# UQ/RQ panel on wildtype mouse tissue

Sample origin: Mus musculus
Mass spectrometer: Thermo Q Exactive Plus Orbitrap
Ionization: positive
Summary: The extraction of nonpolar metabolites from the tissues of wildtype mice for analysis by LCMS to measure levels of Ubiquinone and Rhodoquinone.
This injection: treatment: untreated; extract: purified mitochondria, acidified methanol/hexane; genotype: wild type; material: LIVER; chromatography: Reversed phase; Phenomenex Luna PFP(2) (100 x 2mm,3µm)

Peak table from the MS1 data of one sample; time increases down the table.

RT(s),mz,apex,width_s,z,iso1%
581,871.720,2.5e4,3,1,49
581,697.655,1.9e4,17,-,-
581,879.610,1.9e4,2,-,-
581,945.723,1.9e4,2,-,-
581,726.457,2.1e4,25,-,-
581,915.694,2.6e4,3,-,-
581,645.507,2.2e4,7,-,-
581,625.392,2.2e4,1,-,-
581,793.568,1.9e4,1,-,-
582,616.588,6.0e4,41,1,20
582,638.646,3.7e4,1,1,38
582,939.352,2.8e4,1,1,65
582,645.496,2.6e4,1,-,-
582,639.410,1.9e4,3,-,-
582,881.391,7.1e4,1,-,-
582,701.405,3.6e4,5,-,-
582,872.745,2.4e4,1,-,-
582,817.464,2.1e4,1,-,-
582,608.387,4.6e4,1,-,-
582,625.308,3.4e4,1,-,-
582,613.341,2.7e4,1,-,-
582,604.353,2.6e4,1,-,-
582,660.494,2.5e4,91,-,-
582,781.561,4.9e4,1,-,-
582,729.414,2.4e4,5,-,-
582,832.415,4.5e4,1,-,-
582,909.422,4.4e4,1,-,-
582,649.428,2.5e4,1,-,-
582,642.375,2.1e4,3,-,-
583,831.388,7.5e4,1,-,-
583,913.502,4.4e4,1,-,-
583,800.482,4.3e4,1,-,-
583,929.434,3.6e4,1,-,-
583,679.463,2.6e4,1,-,-
583,699.437,4.6e4,2,-,-
583,929.753,8.5e4,1,-,-
583,829.544,5.4e4,1,-,-
583,949.332,4.9e4,1,-,-
583,825.933,4.6e4,1,-,-
583,620.432,4.5e4,2,-,-
583,737.496,4.2e4,1,-,-
583,797.578,4.1e4,1,-,-
583,717.531,2.9e4,1,-,-
583,683.433,2.4e4,1,-,-
583,836.457,7.6e4,2,-,-
583,816.027,7.5e4,2,-,-
583,828.560,6.9e4,1,-,-
583,946.387,5.4e4,1,-,-
583,886.748,5.2e4,1,-,-
583,802.005,5.0e4,1,-,-
583,754.527,4.9e4,1,-,-
583,901.749,3.4e4,1,-,-
583,829.450,3.3e4,1,-,-
583,919.896,7.6e4,1,-,-
583,747.563,5.0e4,2,-,-
583,736.492,4.3e4,2,-,-
583,800.615,3.6e4,1,-,-
583,628.728,2.9e4,1,2,86
583,600.488,2.5e4,1,-,-
583,872.953,6.9e4,1,-,-
583,929.934,6.4e4,1,-,-
583,824.940,6.2e4,1,-,-
583,902.755,5.9e4,4,-,-
583,922.925,5.6e4,1,-,-
583,609.134,5.4e4,2,2,66
583,990.374,5.1e4,1,-,-
583,718.537,4.7e4,5,-,-
583,912.949,4.7e4,1,-,-
583,898.746,3.1e4,4,-,-
583,633.638,2.8e4,1,-,-
583,881.473,7.3e4,1,-,-
583,951.328,6.9e4,1,-,-
583,914.914,5.7e4,1,-,-
583,963.359,4.9e4,1,-,-
583,610.240,4.9e4,2,-,-
583,610.627,4.8e4,2,-,-
583,685.403,4.7e4,1,-,-
583,614.130,4.1e4,2,-,-
583,814.664,4.1e4,1,-,-
583,628.636,2.3e4,1,-,-
583,807.942,7.4e4,1,-,-
583,817.517,7.0e4,1,-,-
583,978.370,6.8e4,1,-,-
583,945.388,6.2e4,2,-,-
583,843.964,5.7e4,2,-,-
583,810.944,4.8e4,1,-,-
583,605.133,3.7e4,1,-,-
583,623.720,3.0e4,1,-,-
584,904.388,7.1e4,1,-,-
584,832.448,6.9e4,1,-,-
584,880.951,6.7e4,1,-,-
584,931.906,6.0e4,1,-,-
584,968.882,5.6e4,1,-,-
584,903.384,5.5e4,1,-,-
584,964.867,4.8e4,1,-,-
584,618.131,3.6e4,1,-,-
584,631.771,3.1e4,1,-,-
584,801.481,8.3e4,2,-,-
584,751.515,7.8e4,3,-,-
584,928.921,7.3e4,2,-,-
